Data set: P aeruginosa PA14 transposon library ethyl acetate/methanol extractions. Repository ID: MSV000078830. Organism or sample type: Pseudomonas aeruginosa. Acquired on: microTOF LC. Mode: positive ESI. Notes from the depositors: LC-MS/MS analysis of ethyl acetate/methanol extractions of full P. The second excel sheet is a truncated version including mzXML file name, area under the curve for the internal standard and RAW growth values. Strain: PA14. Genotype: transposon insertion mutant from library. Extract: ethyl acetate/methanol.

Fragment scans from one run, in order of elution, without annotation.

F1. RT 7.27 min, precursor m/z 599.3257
above 50% of base peak: m/z 260.163	599.326
15-50%: m/z 261.170
below 4%: m/z 259.150	286.188	287.095

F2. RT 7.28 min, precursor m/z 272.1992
above 50% of base peak: m/z 270.184	272.200
15-50%: m/z 159.066	172.074	184.077	185.081
4-15%: m/z 145.047	147.065	160.068	175.059	182.078	188.078	201.066	226.076
below 4%: m/z 118.069	158.061	168.078	186.064	191.106	212.114

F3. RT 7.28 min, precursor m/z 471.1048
above 50% of base peak: m/z 172.115
15-50%: m/z 116.052	469.403	471.101
4-15%: m/z 133.076	173.116	197.073	220.210	261.162	272.206	277.192	286.045	326.313	345.363	413.418	429.301	431.337	468.444

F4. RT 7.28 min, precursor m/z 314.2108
above 50% of base peak: m/z 314.211
15-50%: m/z 146.062	175.064	176.062
4-15%: m/z 147.065	159.068	161.048	162.053	172.070	174.049	184.070	185.074	187.196	188.073	189.085	190.080	200.073	202.080	212.114	216.115	224.106	227.102	243.139	244.124	268.266	270.117	312.194	312.327

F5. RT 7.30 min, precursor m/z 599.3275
above 50% of base peak: m/z 599.327
15-50%: m/z 260.166
4-15%: m/z 261.172	288.198
below 4%: m/z 135.120	153.093	159.057	191.168	202.089	211.085	230.119	253.058	258.142	259.065	259.158	262.173	282.202	286.185	314.211	389.235	419.231	473.310	497.292	504.195	511.348	560.532	578.558	597.482

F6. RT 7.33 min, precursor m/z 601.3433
above 50% of base peak: m/z 601.342
4-15%: m/z 261.165	599.330
below 4%: m/z 115.109	133.083	173.150	197.127	205.081	213.136	217.138	260.162	274.112	288.198	314.086	314.211	345.232	346.133	365.343	373.219	427.243	446.305	486.083	525.030	529.318	531.256	545.379	598.903	599.632

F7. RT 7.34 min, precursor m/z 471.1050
above 50% of base peak: m/z 172.115	469.383
15-50%: m/z 286.037	431.337
4-15%: m/z 116.053	139.151	173.113	174.108	208.076	215.198	260.177	264.168	283.263	287.041	314.256	337.144	350.225	368.364	396.170	427.313	429.347	439.357	447.342	468.313
below 4%: m/z 288.030

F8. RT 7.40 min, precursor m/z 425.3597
above 50% of base peak: m/z 425.360
15-50%: m/z 423.330
4-15%: m/z 226.239	394.296
below 4%: m/z 95.048	130.158	149.066	177.158	182.121	198.203	201.166	275.307	289.011	324.222	379.314	393.271	395.322	407.286	408.293	422.258

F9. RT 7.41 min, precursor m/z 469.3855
above 50% of base peak: m/z 469.392
15-50%: m/z 116.057	172.116	173.117	270.247	439.337
4-15%: m/z 93.070	99.041	109.104	163.151	167.066	204.079	210.123	213.053	217.091	229.192	241.215	254.256	260.175	266.006	268.016	286.179	287.248	291.193	311.281	440.348	466.399	467.334

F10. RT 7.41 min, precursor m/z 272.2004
above 50% of base peak: m/z 272.203
15-50%: m/z 159.070	172.077	184.076	186.090	270.187
4-15%: m/z 147.073	160.072	171.069	174.080	175.073	176.073	185.087	187.052	198.095	203.078	207.159
below 4%: m/z 258.195	259.199

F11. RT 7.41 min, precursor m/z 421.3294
above 50% of base peak: m/z 149.024	407.304
15-50%: m/z 93.070	113.094	163.143	168.072	197.136	219.219	221.746	229.154	299.276	352.281	365.283	377.258	391.287	408.303	418.359	419.268	421.335
4-15%: m/z 289.217

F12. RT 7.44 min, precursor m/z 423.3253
above 50% of base peak: m/z 423.321
4-15%: m/z 351.237	391.258	407.286	408.294	421.327
below 4%: m/z 113.121	119.088	136.114	138.092	149.026	156.103	204.177	241.213	295.196	297.248	340.368	363.309	365.243	367.244	377.106	383.183	390.240	393.318	417.977	421.220

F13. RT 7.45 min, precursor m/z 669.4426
above 50% of base peak: m/z 669.440
15-50%: m/z 260.158	283.265	286.187	309.283
4-15%: m/z 179.164	261.171	270.189	279.115	281.249	285.266	288.186	289.214	310.289	311.288	312.299	331.281	332.221	462.429	480.364	486.502	497.260	529.257	537.338	550.523	630.350	666.556	667.581

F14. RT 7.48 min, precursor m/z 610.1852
above 50% of base peak: m/z 239.096	355.068
15-50%: m/z 149.046	281.050	285.006	299.055	356.073	357.060
4-15%: m/z 150.039	167.053	168.062	207.028	221.091	240.097	241.098	266.994	282.051	283.025	287.017	300.065	344.978	359.043	400.976	415.040	418.975	489.063	607.466	608.503

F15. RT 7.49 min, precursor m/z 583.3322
above 50% of base peak: m/z 583.332
4-15%: m/z 93.069	105.066	164.144	169.196	185.133	284.690	497.270	498.286
below 4%: m/z 146.153	177.173	201.101	282.264	300.188	327.382	407.345	450.213	481.299	579.672	580.394	581.416	581.562

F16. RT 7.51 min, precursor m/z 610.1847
above 50% of base peak: m/z 299.058	355.068	356.069
15-50%: m/z 167.053	221.080	239.094	266.998	268.003	283.046	284.249	285.005	286.007	300.059	357.066	358.066	400.982	418.989
4-15%: m/z 223.074	225.036	240.098	281.050	307.298	344.974	402.968	415.023	416.023	419.841	489.035

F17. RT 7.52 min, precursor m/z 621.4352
above 50% of base peak: m/z 621.430
15-50%: m/z 619.369
4-15%: m/z 186.062	191.148	200.071	233.143	257.209	265.276	283.261	286.150	290.201	295.217	327.243	377.401	393.175	430.433	449.187	455.191	495.276	497.258	505.279	506.282	521.308	573.412	583.333	618.123	618.441	618.625

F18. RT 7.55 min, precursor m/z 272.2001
above 50% of base peak: m/z 272.197
15-50%: m/z 159.067	172.076	173.081	184.071	185.085	270.188
4-15%: m/z 105.033	130.062	154.063	160.069	175.064	183.101	186.082	187.051	198.086

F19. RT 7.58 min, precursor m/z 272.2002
above 50% of base peak: m/z 272.199
15-50%: m/z 159.067	172.075	175.064	184.074	185.082	270.193
4-15%: m/z 146.060	147.063	157.092	160.070	162.051	168.078	173.081	174.072	183.973	198.069	202.077	206.130	226.150	228.138	269.193

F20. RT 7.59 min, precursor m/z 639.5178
above 50% of base peak: m/z 639.520
15-50%: m/z 283.254	635.444	636.458	637.474
4-15%: m/z 133.008	216.094	232.132	241.162	252.116	254.141	260.171	272.203	304.188	309.278	325.067	400.223	435.273	441.238	449.267	471.365	490.416	510.314	635.902

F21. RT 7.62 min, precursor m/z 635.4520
above 50% of base peak: m/z 635.452
4-15%: m/z 255.237	256.236	311.291	369.399	509.297	633.486
below 4%: m/z 107.082	111.124	200.109	227.208	237.104	260.174	341.253	384.196	395.194	455.418	545.356	570.460	573.570	633.104

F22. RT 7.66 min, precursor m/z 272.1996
above 50% of base peak: m/z 272.204
15-50%: m/z 159.068	172.079	184.075	185.085	270.185
4-15%: m/z 130.071	144.051	160.076	169.082	173.082	175.060	183.069	186.056	242.187	244.175

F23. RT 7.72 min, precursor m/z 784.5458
above 50% of base peak: m/z 122.097
15-50%: m/z 123.099	663.451
4-15%: m/z 124.093	190.991	439.212	495.238	496.281	545.824	551.325	607.430	608.371

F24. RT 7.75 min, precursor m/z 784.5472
above 50% of base peak: m/z 122.097
15-50%: m/z 123.101
4-15%: m/z 124.083	439.223	495.263	552.329	607.388	663.453
below 4%: m/z 256.240	551.332

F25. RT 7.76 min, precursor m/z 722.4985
above 50% of base peak: m/z 439.200	607.395	685.435
15-50%: m/z 495.267	496.262	551.322	552.329	608.392	663.448	686.430
4-15%: m/z 307.098	383.130	436.154	440.218	466.248	497.282	540.031	553.343	664.468	665.474	670.416

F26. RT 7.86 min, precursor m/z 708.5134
above 50% of base peak: m/z 667.234
15-50%: m/z 439.192	495.254	551.322	607.391	651.198	668.233	669.232	670.224
4-15%: m/z 147.110	151.110	241.094	281.130	300.017	307.108	315.057	333.059	335.035	417.113	473.265	496.256	552.336	608.382	611.181	653.215	663.448	664.459	685.229

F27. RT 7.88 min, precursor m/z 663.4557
above 50% of base peak: m/z 439.202	495.262	551.331
15-50%: m/z 383.139	440.201	496.266	552.327	607.391
4-15%: m/z 161.136	327.072	384.147	413.310	436.312	497.246	498.240	537.897	564.897	608.393	661.445
below 4%: m/z 328.086	551.733	553.322

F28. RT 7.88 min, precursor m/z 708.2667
above 50% of base peak: m/z 667.234
15-50%: m/z 495.261	551.330	607.387	651.201	663.447	668.243	669.228
4-15%: m/z 279.111	299.032	317.038	333.058	334.055	383.078	401.081	417.117	433.110	439.202	440.215	496.251	552.337	608.393	652.210	653.204	664.469	670.229	671.214	685.240

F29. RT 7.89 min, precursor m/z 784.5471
above 50% of base peak: m/z 122.096
15-50%: m/z 124.088
4-15%: m/z 123.093	247.038	397.258	551.329
below 4%: m/z 137.134	184.873	230.242	375.126	425.252	480.292	496.259

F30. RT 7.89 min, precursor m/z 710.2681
above 50% of base peak: m/z 667.234
15-50%: m/z 495.266	496.265	551.326	552.330	607.386	608.394	651.203	663.459	668.238	669.225
4-15%: m/z 301.021	317.047	333.063	334.066	335.068	383.088	417.118	433.120	439.203	440.208	597.136	653.207	664.447	670.228	671.212	685.244	686.250

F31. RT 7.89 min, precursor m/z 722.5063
above 50% of base peak: m/z 685.433
15-50%: m/z 439.198	495.256	551.328
4-15%: m/z 281.248	297.269	383.156	384.243	396.242	440.199	441.198	496.272	497.269	552.340	553.317	585.580	607.379	608.403	609.443	630.188	663.463	664.464	664.633	686.430
below 4%: m/z 155.037	462.373

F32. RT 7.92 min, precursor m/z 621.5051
above 50% of base peak: m/z 621.498
4-15%: m/z 130.157	210.111	254.904	271.173	275.145	281.236	283.271	359.357	369.211	416.243	427.278	449.362	485.320	520.318	521.540	527.422	577.463	580.331	619.368
below 4%: m/z 573.334

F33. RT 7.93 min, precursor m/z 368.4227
above 50% of base peak: m/z 368.421
4-15%: m/z 245.038	285.248	312.323	352.407

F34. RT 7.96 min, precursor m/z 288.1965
above 50% of base peak: m/z 175.059	186.055	286.177
15-50%: m/z 150.992	159.065	188.068	201.072
4-15%: m/z 139.916	145.052	146.059	160.077	174.048	187.045	213.142	218.112	268.168

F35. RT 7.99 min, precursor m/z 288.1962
above 50% of base peak: m/z 175.057	186.054	286.172
15-50%: m/z 118.983	146.056	147.061	153.927	176.061	187.053	198.085	201.071	221.874	270.133
4-15%: m/z 149.063	158.059	159.062	163.025	174.050	184.075	189.093	226.024

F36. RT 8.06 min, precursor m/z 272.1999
above 50% of base peak: m/z 272.201
15-50%: m/z 159.066	160.062	172.074	173.080	184.074	185.082	270.185
4-15%: m/z 144.088	156.087	170.101	177.147	186.061	187.108	188.077	200.063

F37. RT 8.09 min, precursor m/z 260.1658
above 50% of base peak: m/z 175.061
15-50%: m/z 104.050	186.055
4-15%: m/z 130.063	131.068	146.057	147.062	148.071	159.067	161.048	176.065	188.072	189.080	190.088	200.109	240.205

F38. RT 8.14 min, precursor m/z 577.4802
above 50% of base peak: m/z 577.484
4-15%: m/z 255.212	263.144	264.262	283.258	313.274	401.108	445.282	470.347	567.982	575.385

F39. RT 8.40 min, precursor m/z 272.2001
above 50% of base peak: m/z 270.185	272.201
15-50%: m/z 159.069	172.076	184.071
4-15%: m/z 127.071	146.061	158.061	160.066	168.076	170.093	174.082	175.067	185.081	186.046	188.068	194.086	198.116	212.141	213.117	225.156	238.125	241.104	254.143	256.169
below 4%: m/z 117.059	128.057

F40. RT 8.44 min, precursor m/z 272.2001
above 50% of base peak: m/z 272.201
15-50%: m/z 159.067	172.073	184.073	270.184
4-15%: m/z 147.064	160.064	168.081	173.085	183.067	185.085	186.086	226.161
below 4%: m/z 144.042	146.061	174.085	175.072	198.132	217.202	270.042

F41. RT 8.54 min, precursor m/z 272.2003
above 50% of base peak: m/z 270.184	272.202
15-50%: m/z 159.068	184.074
4-15%: m/z 146.053	160.078	172.066	173.080	174.081	175.060	176.088	185.079	186.092	198.088	256.188
